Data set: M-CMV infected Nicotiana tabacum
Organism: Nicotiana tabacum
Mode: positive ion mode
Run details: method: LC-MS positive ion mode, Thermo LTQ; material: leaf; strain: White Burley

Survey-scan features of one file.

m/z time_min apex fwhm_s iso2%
331.0 1.92 6.1e5 2 3
122.0 1.98 1.5e7 2 1
242.9 1.98 2.4e5 2 -
194.8 1.98 1.9e5 4 -
400.1 1.99 8.8e4 3 8
334.0 2.00 5.7e5 2 3
627.6 2.01 8.9e4 2 -
348.0 2.02 3.4e5 2 4
95.6 2.04 2.4e5 8 -
184.1 2.04 1.0e5 2 -
316.3 2.07 1.3e5 2 11
391.4 2.08 1.3e5 2 12
220.1 2.09 8.9e5 2 2
461.2 2.09 8.6e4 2 13
265.2 2.11 1.0e6 2 2
250.2 2.13 3.0e5 2 -
332.2 2.14 8.9e4 2 -
96.1 2.15 7.0e5 6 -
448.3 2.15 3.2e5 2 5
252.1 2.15 1.0e5 2 -
391.3 2.16 1.2e5 2 -
319.2 2.20 2.9e5 2 3
95.6 2.21 3.1e5 4 -
298.2 2.23 1.1e5 2 -
161.1 2.24 3.5e5 2 -
210.1 2.25 1.0e7 2 2
419.2 2.25 1.5e6 2 6
554.0 2.25 9.1e4 1 -
209.2 2.26 9.1e5 2 -
205.1 2.28 1.8e6 2 2
409.1 2.28 9.1e4 1 8
316.3 2.30 3.4e5 2 -
265.2 2.30 1.5e5 2 -
295.1 2.33 9.0e4 3 -
545.2 2.33 3.1e5 2 8
194.0 2.34 8.4e4 2 -
386.9 2.35 8.4e4 3 -
130.1 2.35 1.0e6 2 -
300.5 2.35 1.1e5 3 -
473.0 2.35 1.0e5 2 -
387.1 2.35 8.9e4 3 -
318.1 2.38 2.9e5 2 -
96.1 2.39 8.5e5 9 -
95.6 2.40 3.5e5 10 -
219.2 2.46 1.8e5 2 -
372.0 2.48 1.1e6 2 4
355.0 2.48 5.8e5 2 4
725.9 2.48 3.8e5 1 -
371.4 2.48 2.7e5 3 -
377.2 2.48 1.1e5 2 -
308.3 2.49 8.3e4 2 -
114.0 2.52 5.9e5 2 -
227.1 2.52 9.1e4 2 -
300.2 2.53 8.5e4 2 -
304.1 2.54 2.0e5 3 -
318.1 2.56 9.9e5 2 3
323.2 2.56 1.9e5 2 -
617.8 2.56 1.7e5 2 -
622.9 2.56 1.4e5 2 -
370.0 2.61 8.5e4 2 -
197.0 2.62 1.2e6 2 -
198.1 2.62 3.7e5 2 -
404.0 2.62 2.3e5 2 12
450.2 2.63 5.6e5 2 4
455.4 2.63 9.4e4 2 -
192.1 2.64 1.0e5 2 -
169.1 2.64 4.2e6 2 -
186.0 2.64 3.0e6 2 3
170.1 2.64 9.6e5 2 -
191.1 2.64 4.2e5 2 -
359.1 2.64 3.4e5 2 -
360.1 2.64 1.5e5 2 10
337.0 2.64 1.2e5 1 -
358.3 2.64 9.9e4 3 -
168.3 2.65 6.7e5 2 -
353.0 2.65 1.5e5 2 -
254.0 2.65 1.4e5 3 -
375.1 2.65 1.3e5 2 -
291.1 2.66 1.0e5 3 -
185.0 2.66 1.1e7 2 -
368.8 2.66 3.8e6 2 4
201.9 2.66 2.4e6 2 -
391.1 2.66 9.7e5 2 3
207.1 2.66 8.0e5 2 -
368.0 2.66 3.9e5 2 -
385.7 2.66 2.5e5 2 -
390.2 2.66 2.3e5 2 -
623.0 2.67 2.1e5 2 -
184.2 2.68 5.6e5 2 -
201.3 2.68 3.3e5 2 -
347.3 2.72 9.3e4 2 -
95.6 2.73 2.3e5 7 -
344.2 2.73 1.0e5 2 13
434.2 2.75 8.5e4 2 -
439.3 2.76 1.3e5 2 -
200.1 2.77 3.1e7 2 -
202.0 2.77 9.8e6 2 1
398.8 2.77 1.3e6 2 -
400.8 2.77 8.5e5 2 20
231.5 2.77 1.4e5 3 23
477.9 2.77 1.2e5 2 -
272.8 2.78 1.7e5 2 -
222.1 2.78 1.4e5 2 -
398.3 2.79 1.6e5 4 -
424.1 2.82 1.8e5 2 -
430.4 2.82 1.1e5 2 10
406.0 2.82 9.7e5 2 5
411.4 2.82 2.6e5 2 -
175.2 2.82 1.0e5 2 -
370.1 2.83 1.7e5 2 21
169.1 2.84 2.4e5 3 -
312.2 2.84 1.7e5 2 -
420.2 2.86 6.9e5 2 6
425.3 2.86 1.5e5 2 -
288.1 2.88 7.7e5 2 3
356.0 2.88 1.2e5 2 -
293.1 2.88 1.1e5 2 -
219.2 2.89 2.4e5 2 5
440.2 2.89 1.4e5 2 -
390.2 2.89 1.3e5 2 -
204.1 2.89 1.3e5 2 -
388.3 2.89 8.5e4 2 -
312.1 2.91 2.3e5 2 -
700.2 2.91 1.5e5 2 11
217.1 2.92 5.0e5 2 -
338.1 2.92 2.6e5 2 -
445.3 2.94 2.6e5 2 11
423.2 2.94 2.3e5 2 -
404.1 2.95 1.4e5 2 -
96.0 2.96 6.1e5 4 -
377.3 2.96 3.1e5 2 5
124.0 2.97 9.2e4 2 -
488.8 2.98 3.7e5 2 -
486.7 2.98 2.0e5 2 -
490.8 2.98 2.0e5 2 -
244.1 2.99 8.3e6 2 -
246.0 2.99 8.0e6 2 1
488.1 2.99 1.1e5 2 -
214.1 3.00 8.7e4 2 -
403.9 3.01 1.7e5 2 -
409.3 3.01 1.6e5 2 -
387.0 3.02 4.2e5 2 -
464.2 3.02 1.2e5 2 -
197.1 3.03 6.2e5 2 -
196.1 3.03 6.0e5 2 -
213.9 3.03 1.1e5 2 -
212.9 3.03 1.0e5 2 -
519.2 3.04 1.9e5 2 11
554.0 3.04 1.2e5 2 10
198.2 3.05 2.3e5 3 -
406.1 3.05 1.7e6 2 5
793.7 3.05 4.0e5 2 11
411.3 3.05 3.3e5 2 7
405.4 3.05 3.2e5 1 -
209.2 3.05 2.9e5 2 -
799.1 3.05 2.4e5 2 11
370.1 3.08 1.3e5 2 -
432.1 3.12 1.3e5 2 -
201.2 3.13 2.2e5 2 -
423.3 3.13 8.9e4 2 -
96.0 3.14 9.9e5 11 -
536.5 3.16 1.8e5 3 -
390.1 3.16 1.5e5 2 -
537.1 3.16 1.0e6 2 7
559.4 3.16 1.6e5 2 10
356.0 3.16 1.5e5 2 6
238.2 3.16 9.5e4 2 -
193.1 3.19 6.3e5 2 -
210.0 3.19 1.3e5 2 -
688.3 3.21 3.0e5 2 12
432.1 3.21 2.8e5 2 -
234.1 3.22 7.4e6 2 2
704.2 3.22 1.5e6 2 10
217.1 3.22 1.5e6 2 3
455.1 3.22 4.7e5 2 8
239.2 3.22 3.6e5 2 -
449.8 3.22 3.3e5 2 4
726.5 3.22 1.4e5 2 14
139.1 3.22 8.9e4 2 -
188.1 3.25 2.0e5 2 -
466.7 3.26 8.8e4 3 -
266.1 3.26 4.9e5 2 -
492.1 3.26 2.2e5 2 8
271.2 3.26 9.0e4 2 -
172.1 3.27 1.1e5 3 -
404.1 3.29 1.1e5 2 -
236.0 3.29 1.3e6 2 2
241.1 3.29 1.5e5 2 -
159.1 3.29 1.0e5 2 -
218.9 3.29 9.1e4 2 -
288.3 3.31 1.7e5 2 -
374.2 3.32 2.6e5 2 -
321.1 3.33 1.1e6 2 3
663.2 3.33 2.9e5 2 9
343.2 3.33 2.7e5 2 -
641.0 3.33 2.1e5 2 -
623.1 3.33 1.3e5 2 -
337.2 3.34 9.6e4 2 -
688.3 3.35 2.9e5 2 8
703.6 3.35 2.9e5 2 -
302.2 3.35 1.5e5 2 -
704.2 3.35 1.4e6 2 9
726.4 3.35 1.9e5 2 14
321.2 3.39 7.6e5 2 3
343.3 3.39 2.0e5 2 7
411.4 3.39 1.0e5 2 -
430.2 3.40 9.2e4 3 -
837.7 3.40 8.8e4 4 17
473.5 3.42 1.2e5 3 -
305.2 3.42 9.4e4 2 -
718.2 3.42 1.7e5 3 17
151.1 3.45 1.2e6 2 3
150.1 3.45 1.3e5 3 -
192.1 3.47 1.3e5 2 -
197.1 3.47 1.3e5 2 -
214.0 3.47 8.6e4 2 -
305.2 3.53 2.4e5 2 -
327.2 3.53 8.7e4 2 -
321.8 3.53 8.7e4 2 -
389.4 3.54 7.4e5 2 -
390.3 3.54 4.2e5 2 9
95.6 3.55 4.7e5 6 -
388.4 3.55 9.1e4 3 -
468.2 3.56 1.3e5 2 11
280.1 3.56 9.3e4 16 -
218.2 3.56 5.2e5 2 -
166.2 3.59 1.0e5 2 -
411.4 3.59 9.4e4 1 -
182.1 3.60 1.7e6 2 3
204.1 3.60 8.6e5 2 -
384.0 3.60 3.3e5 2 -
361.1 3.60 2.7e5 2 -
376.9 3.60 1.5e5 2 -
361.9 3.60 1.2e5 2 -
359.9 3.60 1.0e5 2 -
198.1 3.60 2.3e7 2 3
181.1 3.60 6.5e6 2 -
203.1 3.60 3.4e6 2 -
180.2 3.60 1.1e6 2 -
377.8 3.60 8.9e5 2 13
383.0 3.60 7.3e5 2 -
135.1 3.60 7.1e5 4 -
136.1 3.60 2.1e5 4 -
382.2 3.60 1.8e5 2 -
179.2 3.60 1.2e5 3 -
197.2 3.61 2.9e6 2 -
151.1 3.61 2.9e5 3 -
202.1 3.62 2.5e5 3 -
134.2 3.62 8.7e4 4 -
262.3 3.64 1.8e5 2 -
700.1 3.64 1.0e5 2 11
839.3 3.67 1.4e5 4 27
406.2 3.68 8.6e4 2 23
95.7 3.69 4.6e5 2 -
823.2 3.69 2.6e5 2 13
839.5 3.69 1.0e5 3 -
388.2 3.69 8.7e4 2 -
164.1 3.69 8.6e4 32 -
434.2 3.69 1.6e5 2 9
686.3 3.70 1.3e5 3 -
387.7 3.74 3.2e5 3 -
371.1 3.75 1.4e6 2 4
393.4 3.75 5.5e5 2 6
370.6 3.75 5.2e5 4 -
763.1 3.75 3.6e5 2 12
757.9 3.75 3.3e5 3 6
209.1 3.75 1.2e5 2 -
762.4 3.75 1.1e5 2 -
522.4 3.77 3.6e5 2 -
523.4 3.77 2.8e5 2 14
280.1 3.77 1.5e5 5 -
839.3 3.78 1.3e5 2 20
316.1 3.81 9.0e4 2 -
151.1 3.83 2.0e5 3 -
534.1 3.83 1.9e5 3 -
150.1 3.83 7.6e5 2 -
371.1 3.83 2.1e5 2 -
167.0 3.83 1.3e5 2 -
180.1 3.84 3.3e5 3 -
378.2 3.85 9.9e4 2 -
254.1 3.86 1.0e5 2 -
387.3 3.87 1.3e5 3 -
96.1 3.88 1.1e6 6 -
388.0 3.88 5.7e5 2 -
393.4 3.88 2.4e5 2 -
821.2 3.89 1.3e5 2 -
838.1 3.89 1.0e5 3 23
473.9 3.91 1.9e6 2 4
457.2 3.91 1.3e6 2 6
479.4 3.91 6.6e5 2 8
935.0 3.91 2.2e5 1 -
851.1 3.91 2.1e5 2 19
472.9 3.91 1.5e5 3 -
472.3 3.91 9.6e4 2 -
373.2 3.91 9.2e5 2 5
395.4 3.91 2.8e5 2 -
767.3 3.91 1.5e5 2 -
194.1 3.92 2.6e5 2 -
171.1 3.92 1.1e5 2 -
228.0 3.93 2.8e5 2 -
233.2 3.93 1.0e5 2 -
319.1 3.94 1.0e5 2 -
206.2 3.96 3.3e5 2 -
211.1 3.96 1.3e5 2 -
102.0 3.97 1.2e5 123 -
196.0 3.99 1.5e5 4 -
319.0 3.99 3.2e5 2 -
301.2 3.99 2.1e5 2 -
320.1 3.99 1.4e5 2 10
302.2 3.99 1.2e5 2 -
473.9 4.00 1.9e5 2 -
324.3 4.00 1.6e5 2 -
457.2 4.00 1.6e5 2 -
479.3 4.00 1.2e5 2 -
195.1 4.01 1.4e5 3 -
221.9 4.01 4.2e5 3 14
190.1 4.01 3.8e5 2 -
227.2 4.01 2.1e5 2 -
172.2 4.01 1.9e5 3 -
173.1 4.01 1.2e5 3 -
204.1 4.01 1.1e5 3 -
95.7 4.02 4.3e5 3 -
282.2 4.03 1.5e5 2 6
475.9 4.05 5.8e5 2 -
459.2 4.05 4.6e5 2 7
481.4 4.06 3.2e5 2 -
823.3 4.06 3.3e5 2 11
845.5 4.06 8.5e4 2 18
534.1 4.08 1.2e5 2 -
392.2 4.09 1.2e5 3 -
105.8 4.09 1.1e5 117 -
821.3 4.11 3.5e5 2 -
181.1 4.11 2.8e5 3 -
843.4 4.11 1.5e5 2 -
838.0 4.12 3.3e5 2 23
548.1 4.17 2.4e5 2 12
209.2 4.17 1.6e5 2 -
278.3 4.19 6.2e6 2 3
348.2 4.19 6.7e5 2 4
353.3 4.19 1.8e5 2 -
591.1 4.19 8.8e4 3 -
342.2 4.21 2.1e5 2 7
226.0 4.21 2.1e5 2 -
209.2 4.21 1.5e5 2 -
304.1 4.21 1.4e5 25 -
407.3 4.21 1.4e5 2 -
402.1 4.21 1.0e5 2 12
212.1 4.22 1.6e6 2 -
213.1 4.22 4.9e5 2 -
195.1 4.22 2.2e5 2 -
211.3 4.23 1.8e5 3 -
450.3 4.28 6.2e5 2 6
455.4 4.28 3.8e5 2 5
246.3 4.31 1.9e5 2 4
318.1 4.31 1.6e5 2 7
856.2 4.33 8.7e4 2 -
359.4 4.34 1.4e5 2 -
488.1 4.34 1.2e5 2 -
357.4 4.36 1.0e5 2 -
377.3 4.37 1.3e5 2 -
372.1 4.37 6.2e5 2 4
502.1 4.44 1.0e5 2 -
807.5 4.45 1.8e5 2 12
967.4 4.45 8.4e4 2 21
374.2 4.46 1.1e5 2 -
954.5 4.48 1.5e5 2 22
305.2 4.51 1.4e5 2 -
363.3 4.51 9.1e4 2 -
347.3 4.52 1.1e5 2 -
403.3 4.54 1.3e5 2 16
379.3 4.55 1.6e5 2 -
374.1 4.56 4.6e5 2 6
823.4 4.56 1.1e5 2 -
477.5 4.56 2.7e5 2 9
455.2 4.56 1.3e5 2 -
470.3 4.57 1.8e6 2 8
475.3 4.57 5.6e5 2 -
96.1 4.58 1.1e6 7 -
394.3 4.58 5.6e5 2 5
399.4 4.58 2.5e5 2 7
393.5 4.58 1.1e5 5 -
523.4 4.58 8.5e4 5 -
288.1 4.60 1.5e6 2 3
293.3 4.60 5.6e5 2 9
563.1 4.60 1.4e5 2 12
253.1 4.60 1.3e5 2 17
805.4 4.60 1.6e5 2 14
210.2 4.62 4.1e5 2 -
434.8 4.62 2.9e5 2 9
372.1 4.62 2.2e5 2 -
232.2 4.62 1.8e5 2 -
226.0 4.62 1.3e7 2 4
209.2 4.62 1.3e6 2 -
433.5 4.62 7.2e5 3 -
231.2 4.62 5.5e5 2 -
208.2 4.62 4.3e5 2 -
268.0 4.62 1.0e5 2 -
438.9 4.62 1.0e5 2 -
371.0 4.62 8.7e4 3 -
490.2 4.64 5.1e5 2 6
